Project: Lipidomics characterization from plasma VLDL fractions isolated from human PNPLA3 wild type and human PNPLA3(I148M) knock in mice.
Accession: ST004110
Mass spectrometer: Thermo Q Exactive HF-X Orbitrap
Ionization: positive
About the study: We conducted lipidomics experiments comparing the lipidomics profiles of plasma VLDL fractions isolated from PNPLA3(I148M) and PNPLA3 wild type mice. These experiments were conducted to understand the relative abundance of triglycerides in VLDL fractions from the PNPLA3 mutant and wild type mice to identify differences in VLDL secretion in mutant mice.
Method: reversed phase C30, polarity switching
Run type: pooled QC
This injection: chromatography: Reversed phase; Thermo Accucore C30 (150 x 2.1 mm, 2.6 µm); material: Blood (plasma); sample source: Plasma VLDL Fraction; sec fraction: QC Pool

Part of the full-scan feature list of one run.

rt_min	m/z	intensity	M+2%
2.24	269.2086	3.0e5	-
2.27	332.3308	3.9e5	-
2.31	403.2325	1.1e6	-
2.33	413.4099	6.5e5	-
2.33	448.2904	3.0e5	-
2.38	526.2930	6.9e5	-
2.43	468.3896	1.0e6	-
2.43	572.3347	2.4e5	-
2.45	722.5054	3.1e5	-
2.45	329.2105	2.6e5	-
2.48	678.4792	3.6e5	-
2.49	634.4528	4.2e5	-
2.49	363.3101	3.1e5	-
2.49	445.4363	2.8e5	-
2.51	341.2660	7.8e5	-
2.51	502.2929	4.3e5	-
2.53	364.3419	4.5e5	-
2.54	590.4264	4.8e5	-
2.56	319.2840	2.5e5	-
2.56	326.3779	2.3e5	-
2.56	414.4135	2.1e5	-
2.57	546.4002	4.8e5	-
2.57	482.3242	4.5e5	-
2.63	502.3739	4.3e5	-
2.63	458.3476	3.8e5	-
2.68	414.3211	2.9e5	-
2.68	275.2369	2.7e5	-
2.71	293.2472	6.4e5	-
2.72	315.2293	4.5e5	-
2.75	228.2322	5.7e5	-
2.75	330.3364	5.5e5	-
2.87	546.3557	7.7e5	-
2.89	355.9340	1.1e6	-
2.90	400.3420	2.4e5	-
2.96	286.3101	2.6e5	-
2.96	402.3579	2.4e5	-
2.97	356.3520	4.7e5	-
3.03	688.5207	7.2e5	10
3.05	619.4448	4.0e5	-
3.06	750.4999	2.5e5	-
